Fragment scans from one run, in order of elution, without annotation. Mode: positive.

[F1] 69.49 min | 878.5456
95.085:60  109.101:50
121.101:36  135.117:30
149.134:39  184.074:999
523.452:33  541.462:58
542.467:31  595.465:48
597.489:123  598.490:80
599.500:32  613.481:34

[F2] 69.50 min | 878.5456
184.063:101  493.466:120
579.550:176  595.490:343
596.494:152  597.522:518
598.506:428  599.523:163
600.606:122  766.641:95
822.728:110  859.826:605
860.805:999  861.740:192

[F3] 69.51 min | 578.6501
268.206:221  294.316:831
296.332:178  322.347:225
324.363:825  560.614:999
561.618:339

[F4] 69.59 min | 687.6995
421.433:78  435.452:85
449.397:96  463.406:91
477.443:102  491.476:99
505.462:94  519.540:92
533.530:74  547.570:91
561.520:100  603.587:98
651.699:104  669.696:999

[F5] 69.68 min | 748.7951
184.022:61  364.289:87
480.529:27  607.707:41
688.831:37  690.787:48
692.742:36  693.697:33
702.820:48  712.775:76
713.808:61  716.890:61
730.819:999  731.775:368

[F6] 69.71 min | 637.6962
95.085:13  259.206:133
300.326:52  301.329:40
324.363:15  352.401:12
353.400:16  356.385:16
525.175:18  567.629:15
581.242:33  591.627:198
619.642:12  637.702:999

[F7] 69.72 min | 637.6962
259.205:365  300.374:133
301.321:124  356.429:61
544.627:95  562.604:47
573.703:57  581.286:255
590.745:162  591.677:951
602.711:86  618.817:91
619.727:629  620.667:999

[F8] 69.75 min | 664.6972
340.378:138  341.408:182
342.418:96  352.409:52
552.449:153  606.694:279
607.469:131  608.438:999
611.700:108  618.716:53
628.686:90  629.672:772
646.725:863  647.652:506

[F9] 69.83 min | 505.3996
109.145:48  123.118:78
137.107:83  169.180:65
179.175:53  281.168:63
282.006:62  295.241:82
379.262:45  448.765:49
449.416:143  487.441:999
488.566:226  496.919:66

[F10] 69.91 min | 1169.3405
801.849:82  912.570:82
935.212:75  953.127:89
1027.946:76  1081.501:120
1082.246:81  1109.155:353
1111.348:151  1133.332:161
1134.273:82  1151.201:999
1152.217:607  1160.545:85

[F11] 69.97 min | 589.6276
151.137:150  309.350:117
351.382:117  379.420:119
393.409:117  407.417:112
421.450:140  435.464:127
449.462:125  463.523:126
477.536:118  505.522:148
519.531:114  571.595:999

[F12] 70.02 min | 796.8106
495.468:144  655.686:138
684.651:84  695.917:95
713.943:68  739.608:334
740.713:999  747.896:67
761.884:78  763.704:92
770.009:106  777.888:165
778.857:730  779.934:206

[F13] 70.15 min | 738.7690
631.758:94  650.888:131
655.769:116  673.865:199
675.804:137  680.852:174
681.897:117  682.733:104
685.836:150  687.849:77
703.826:290  719.917:107
720.767:999  721.757:454

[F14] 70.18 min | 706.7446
167.160:22  382.405:30
436.486:19  549.605:17
613.697:18  622.791:47
632.811:32  653.757:126
671.764:999  672.786:19
674.861:16  687.908:17
688.908:180  689.824:276

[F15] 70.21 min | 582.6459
270.051:22  296.837:36
297.709:56  324.819:42
325.982:104  353.737:93
563.514:95  564.330:999

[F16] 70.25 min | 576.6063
265.247:52  266.284:182
308.350:999  322.319:39
324.324:46  336.392:101
350.377:120  364.434:45
532.632:100  546.617:623
547.606:90  548.642:115
558.583:130  559.578:49

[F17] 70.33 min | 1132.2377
268.300:71  296.332:462
297.335:161  324.363:138
352.395:67  534.599:83
552.609:999  553.612:715
554.615:127  562.630:83
563.633:67  580.641:987
581.644:786  582.647:146

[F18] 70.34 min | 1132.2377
296.722:12  534.814:13
552.808:928  553.618:445
554.601:24  562.759:11
580.842:999  581.600:502
582.573:27

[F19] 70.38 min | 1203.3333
281.040:462  341.033:395
342.016:175  355.062:669
356.144:343  429.091:999
430.134:566  503.105:458
504.131:349  580.738:372
581.717:296  622.788:903
623.876:926  1186.264:140

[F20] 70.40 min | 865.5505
291.351:13  319.357:13
340.008:131  347.393:17
375.439:18  403.414:14
473.563:697  491.532:999
492.157:20  847.017:33
848.325:149

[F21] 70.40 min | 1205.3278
281.010:667  282.036:364
283.025:264  341.002:454
342.106:236  355.034:903
356.044:617  357.099:427
429.099:999  430.071:765
431.041:821  503.136:498
504.064:561  505.118:342

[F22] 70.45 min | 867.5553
339.983:180  340.997:49
342.086:67  405.489:36
473.503:540  491.526:817
492.580:462  493.604:999
585.634:35  807.956:37
831.916:46  849.088:146
849.946:306  850.651:170

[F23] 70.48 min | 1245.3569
356.250:35  515.624:42
580.657:719  581.638:350
610.596:35  641.703:40
646.847:32  664.793:887
665.776:999  666.403:71
679.208:34  1202.100:82
1227.216:62  1228.122:59

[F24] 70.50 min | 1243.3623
356.392:182  580.700:249
581.740:275  607.951:117
610.524:159  636.655:144
637.616:116  641.582:83
662.842:782  663.745:999
681.614:88  1183.229:125
1225.181:760  1226.144:179

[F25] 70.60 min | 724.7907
246.218:18  364.251:34
652.771:11  667.755:10
668.692:13  669.622:31
671.826:17  675.752:14
688.154:20  688.898:124
689.777:188  694.793:12
706.800:999  707.773:76

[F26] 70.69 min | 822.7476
521.518:93  522.564:260
523.546:350  524.527:153
525.540:162  548.590:257
549.556:608  550.570:866
551.547:999  576.593:226
577.554:345  579.592:127
804.929:101  805.836:191

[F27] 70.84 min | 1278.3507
280.981:381  282.116:140
324.984:222  340.992:306
355.042:999  356.085:420
357.051:276  429.080:899
430.158:438  431.075:348
503.215:522  504.131:185
505.089:219  1260.129:146

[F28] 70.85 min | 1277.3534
281.024:409  282.097:94
325.043:106  327.000:82
340.967:350  341.995:156
355.084:999  356.060:459
359.085:107  429.109:784
430.073:410  503.095:465
504.134:277  1259.402:93

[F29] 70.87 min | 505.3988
109.141:106  111.106:100
123.141:125  151.103:221
193.235:160  283.142:114
295.243:90  351.420:186
393.377:126  417.232:92
421.498:90  449.409:100
487.550:999  488.561:146

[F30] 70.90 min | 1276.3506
267.047:59  281.019:400
299.048:59  324.968:130
326.958:63  341.042:284
355.084:999  359.048:59
369.170:53  415.091:98
429.066:890  503.060:534
577.169:63  1258.606:57

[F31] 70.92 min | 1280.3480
281.062:410  341.003:292
343.072:294  355.082:999
356.046:733  357.089:779
429.085:817  430.144:446
431.077:736  432.151:356
503.168:265  504.112:356
505.109:465  506.153:278

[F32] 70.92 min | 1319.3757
616.993:309  683.850:752
708.041:448  708.669:688
710.798:824  711.771:654
742.731:517  988.828:337
1117.273:327  1217.381:343
1259.383:517  1284.711:461
1301.296:999  1302.258:845

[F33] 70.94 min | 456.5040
129.874:11  164.992:12
177.099:11  228.226:11
232.826:13  291.293:13
300.326:261  301.329:999
302.333:871  312.355:21
368.410:15  418.885:14
424.929:13  453.995:14

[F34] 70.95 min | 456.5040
301.354:999  302.318:901

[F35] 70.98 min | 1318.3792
683.615:343  707.894:311
713.728:378  736.771:256
741.710:277  931.871:236
972.116:228  1051.478:224
1080.382:348  1273.353:262
1300.025:999  1300.639:270
1301.347:286  1306.696:317

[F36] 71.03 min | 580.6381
268.337:69  562.711:999
563.684:454

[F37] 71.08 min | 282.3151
125.023:39  128.152:74
143.102:42  151.032:67
163.185:36  207.004:52
208.147:123  223.133:47
224.234:42  226.236:75
236.177:47  240.230:71
264.251:232  265.254:999

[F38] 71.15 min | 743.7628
309.263:63  323.304:64
337.305:65  351.342:66
365.364:73  393.358:69
407.340:70  435.517:68
477.498:66  687.741:64
697.729:74  707.767:102
724.860:73  725.787:999

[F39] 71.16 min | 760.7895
184.067:135  492.504:31
494.562:42  504.442:29
532.714:24  700.838:27
704.733:74  714.911:27
724.882:31  725.842:115
728.858:48  741.960:37
742.928:439  743.859:999

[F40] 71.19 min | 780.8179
507.587:126  509.539:238
535.627:122  673.874:126
692.746:109  709.867:122
715.921:396  717.930:152
727.874:274  729.912:142
745.808:729  761.880:137
762.923:999  763.932:583

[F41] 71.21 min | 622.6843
282.343:148  300.372:631
323.372:67  354.393:192
355.402:40  356.440:999
384.462:50  534.633:48
577.708:80  578.738:42
592.731:36  603.855:48
604.758:296  605.705:396

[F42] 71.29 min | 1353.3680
280.989:214  324.990:210
340.973:418  342.042:237
343.016:211  355.061:999
356.065:437  357.027:409
429.079:981  430.092:701
431.063:500  503.093:308
504.163:338  505.067:216

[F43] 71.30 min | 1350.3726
281.024:195  325.020:145
327.049:76  340.975:483
355.053:935  359.041:66
369.131:48  415.064:82
429.091:999  503.052:511
577.008:60  1315.975:40
1317.334:54  1332.415:42

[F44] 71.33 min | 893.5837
339.954:100  405.478:16
417.433:15  501.523:718
517.950:15  519.512:999
539.392:20  580.651:16
819.828:18  837.032:17
858.807:13  875.078:64
875.868:161  876.699:73

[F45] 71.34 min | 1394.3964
770.977:189  789.922:240
790.993:128  792.962:166
1098.197:160  1124.871:141
1129.100:147  1134.486:207
1294.386:125  1335.017:438
1337.332:259  1376.339:999
1377.398:458  1384.681:153

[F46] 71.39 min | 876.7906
549.587:49  575.638:270
576.651:878  577.605:999
578.596:305  579.579:332
601.637:100  602.672:390
603.641:526  604.652:377
605.623:448  841.911:74
859.254:98  859.917:690

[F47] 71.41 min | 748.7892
167.143:13  464.537:24
492.578:25  591.701:13
655.847:16  674.869:35
695.842:123  713.842:999
730.016:12  730.941:79
731.857:257

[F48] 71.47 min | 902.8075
576.533:24  577.584:30
601.708:276  602.632:851
603.563:999  604.552:407
605.546:390  630.618:26
631.602:32  867.043:18
867.853:109  884.135:17
885.083:134  885.862:855

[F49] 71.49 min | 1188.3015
562.721:12  563.703:14
580.707:775  581.700:832
582.686:243  590.829:12
594.728:22  595.773:27
608.734:789  609.742:999
610.722:305  1188.307:26

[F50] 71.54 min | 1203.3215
576.644:13  577.709:12
590.698:11  591.739:11
594.757:947  595.646:924
596.522:17  608.768:939
609.644:999  610.387:22

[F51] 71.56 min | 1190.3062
563.824:15  580.840:489
581.750:923  582.684:434
591.864:11  608.892:509
609.770:999  610.690:535
611.718:10

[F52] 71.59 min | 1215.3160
478.465:12  590.670:23
606.729:829  607.727:935
608.744:999  609.708:814
610.320:56  638.772:34
808.943:15  935.273:12
950.839:16  1091.426:13
1197.114:25  1215.299:427

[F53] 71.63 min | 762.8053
184.091:52  269.176:57
283.210:57  297.284:54
325.210:74  339.263:58
367.360:59  409.277:57
451.456:52  577.636:62
727.854:458  744.252:83
745.059:405  745.837:999

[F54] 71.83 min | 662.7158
284.340:47  326.395:99
340.388:999  341.374:72
354.422:33  551.312:58
604.722:38  607.444:229
626.739:40  627.769:81
632.805:79  634.760:38
644.772:429  645.770:452

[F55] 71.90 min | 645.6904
165.170:115  295.291:81
337.398:84  349.421:81
377.412:101  378.442:78
379.428:88  393.450:192
505.694:81  561.689:89
589.669:89  618.770:999
627.739:848  628.722:102

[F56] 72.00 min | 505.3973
123.166:87  125.092:67
253.125:69  281.222:76
282.119:69  283.147:70
361.018:81  403.381:69
407.412:73  417.136:69
469.489:89  470.354:91
487.439:999  496.939:137

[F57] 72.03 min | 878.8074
550.528:41  551.491:45
576.592:25  577.624:303
578.587:924  579.503:999
603.660:100  604.569:354
605.550:410  606.533:49
607.544:64  633.609:35
861.156:50  861.799:258

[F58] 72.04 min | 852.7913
524.554:42  525.549:33
550.578:91  551.591:281
552.582:601  553.542:617
577.700:272  578.676:926
579.555:999  580.539:44
581.545:50  606.613:81
607.611:118  835.839:147

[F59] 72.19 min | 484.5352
311.351:32  328.358:163
329.361:719  330.364:717
338.377:38  339.381:137
340.384:150  356.389:100
357.392:779  357.833:22
358.330:23  358.395:999
396.450:34  454.998:26

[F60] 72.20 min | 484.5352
330.403:999  339.418:29
356.435:81  359.105:11
484.540:41

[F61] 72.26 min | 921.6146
339.930:113  529.595:772
547.558:999  582.706:41
608.759:248  664.739:33
808.848:52  809.826:69
864.016:57  864.909:559
865.977:438  903.009:183
904.054:312  904.932:99

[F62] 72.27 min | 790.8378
605.635:39  633.763:12
697.749:21  716.900:29
737.856:129  755.856:999
772.078:28  772.935:87
773.880:231

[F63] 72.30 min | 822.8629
523.511:797  549.522:999
551.563:849  563.555:154
577.519:626  734.875:122
739.977:122  757.885:381
764.980:128  769.944:271
787.938:225  790.919:127
804.965:980  805.882:346

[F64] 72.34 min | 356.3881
85.119:44  86.011:11
97.130:18  312.270:13
339.378:999  340.032:61

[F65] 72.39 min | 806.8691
535.542:47  549.702:29
608.796:49  640.814:47
731.100:40  731.925:74
743.932:29  751.703:28
753.857:233  771.858:800
774.853:24  787.924:92
788.926:332  789.854:999

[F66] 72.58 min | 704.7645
284.294:535  312.358:62
340.394:650  362.448:54
380.413:343  394.428:50
646.886:46  669.835:121
673.865:99  674.905:107
675.856:58  686.134:75
686.851:561  687.829:999

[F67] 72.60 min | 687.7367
393.397:121  418.444:128
419.495:131  435.495:247
463.535:145  491.462:131
547.570:123  561.554:137
589.590:144  603.601:151
631.678:141  658.738:161
660.762:581  669.741:999

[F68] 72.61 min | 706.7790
169.129:18  285.333:30
300.332:31  328.353:49
340.400:20  342.390:37
356.416:119  370.270:32
384.351:30  646.828:21
671.827:56  688.045:32
689.025:288  689.844:999

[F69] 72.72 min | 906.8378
577.627:138  578.659:326
579.638:298  603.681:129
604.702:420  605.741:718
606.689:949  607.616:999
631.695:56  632.684:181
633.687:241  661.720:54
889.128:68  889.976:312

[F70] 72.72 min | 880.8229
551.559:74  552.496:112
553.504:113  577.622:221
578.598:746  579.562:999
580.548:727  581.511:779
605.606:162  606.613:663
607.562:752  635.629:39
863.013:41  863.838:186

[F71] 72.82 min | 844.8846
536.759:255  560.730:70
574.818:72  576.663:69
578.729:73  784.984:50
786.976:53  788.998:141
791.973:48  809.023:82
809.923:175  812.961:97
826.974:758  827.957:999

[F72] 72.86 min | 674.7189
308.335:35  350.428:269
364.426:113  392.461:999
393.324:14  434.534:34
476.581:22  630.806:64
642.848:15  644.783:87
645.809:21  646.842:92
647.897:31  656.770:66

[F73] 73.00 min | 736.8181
184.226:13  300.318:13
356.401:91  357.393:20
370.358:21  371.387:33
582.666:15  680.781:73
701.621:17  718.226:63
719.678:999  720.413:15

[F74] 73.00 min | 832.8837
95.085:55  97.101:35
109.101:46  121.101:25
123.117:40  125.000:64
184.074:999  267.268:76
282.317:23  284.294:26
532.587:26  548.575:94
758.850:53  814.876:54

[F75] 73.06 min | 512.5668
99.000:11  339.384:18
340.386:18  356.389:190
357.392:902  358.395:999
435.138:11

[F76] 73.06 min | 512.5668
356.456:193  357.454:947
358.432:999  512.564:11

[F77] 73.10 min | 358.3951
338.725:93  340.415:999
341.197:12

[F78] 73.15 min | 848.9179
549.534:295  551.655:98
563.421:41  575.507:220
577.602:279  591.690:45
603.622:61  682.872:49
774.009:57  795.930:184
812.988:64  814.027:688
830.941:580  831.946:999

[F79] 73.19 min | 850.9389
493.595:11  549.626:37
551.531:151  576.884:11
577.533:226  579.538:42
605.589:28  795.786:43
797.976:15  814.896:97
815.968:110  820.995:15
832.914:999  833.989:72

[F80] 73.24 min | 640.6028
120.101:136  132.821:152
242.797:144  302.252:169
325.367:422  326.369:469
327.375:331  353.399:339
354.401:543  355.404:269
482.676:139  621.702:999
622.707:667  629.203:140

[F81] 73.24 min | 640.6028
325.401:52  621.764:999
622.759:413  623.812:51

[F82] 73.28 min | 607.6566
588.757:301  590.805:999

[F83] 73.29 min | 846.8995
547.633:103  562.722:77
575.710:90  590.758:87
733.960:63  786.962:61
793.955:81  810.935:72
811.978:693  813.029:62
814.982:76  828.454:107
829.057:666  829.962:999

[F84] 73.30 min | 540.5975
283.319:33  297.334:26
300.326:396  301.329:999
302.333:548  311.349:20
329.361:70  330.363:62
338.379:90  339.382:270
340.385:214  409.456:31
410.464:47  452.508:46

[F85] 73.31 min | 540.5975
302.317:999  330.402:21
338.379:60  339.401:145
340.399:37

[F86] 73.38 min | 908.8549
552.624:51  578.608:95
579.639:175  580.627:178
581.618:157  605.685:242
606.685:869  607.634:999
608.641:302  609.629:285
633.694:55  634.676:237
635.668:305  891.939:118

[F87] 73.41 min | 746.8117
184.045:64  284.283:90
340.385:143  477.560:88
478.584:101  605.672:139
710.837:97  711.850:145
715.915:118  716.890:128
717.911:80  718.970:54
728.843:630  729.855:999

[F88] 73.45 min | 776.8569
155.181:21  169.146:27
181.177:24  183.150:27
197.193:23  209.224:16
225.160:17  356.362:25
370.356:54  464.495:17
520.691:23  758.367:123
759.163:241  759.860:999

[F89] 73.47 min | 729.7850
393.464:112  432.505:137
463.493:123  476.527:106
477.561:291  519.564:102
561.630:120  617.697:103
631.869:112  645.834:137
659.814:114  673.736:123
702.857:764  711.848:999

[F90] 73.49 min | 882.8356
552.555:28  553.582:23
579.616:294  580.551:999
581.528:983  607.576:107
608.608:453  609.598:528
637.676:22  824.968:18
851.024:18  863.925:30
864.947:182  865.913:33

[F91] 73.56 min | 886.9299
603.657:57  621.744:65
811.871:46  814.018:42
827.952:78  832.028:75
835.069:42  851.988:165
852.953:187  854.117:43
856.090:51  868.984:78
870.003:999  870.960:954

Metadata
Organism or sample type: Homo sapiens
Instrument: LTQ Orbitrap Velos
Extract: MPLEx chloroform phase (lipids)
Treatment: icMERS-CoV infection
Material: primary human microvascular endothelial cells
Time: 36 h
Method: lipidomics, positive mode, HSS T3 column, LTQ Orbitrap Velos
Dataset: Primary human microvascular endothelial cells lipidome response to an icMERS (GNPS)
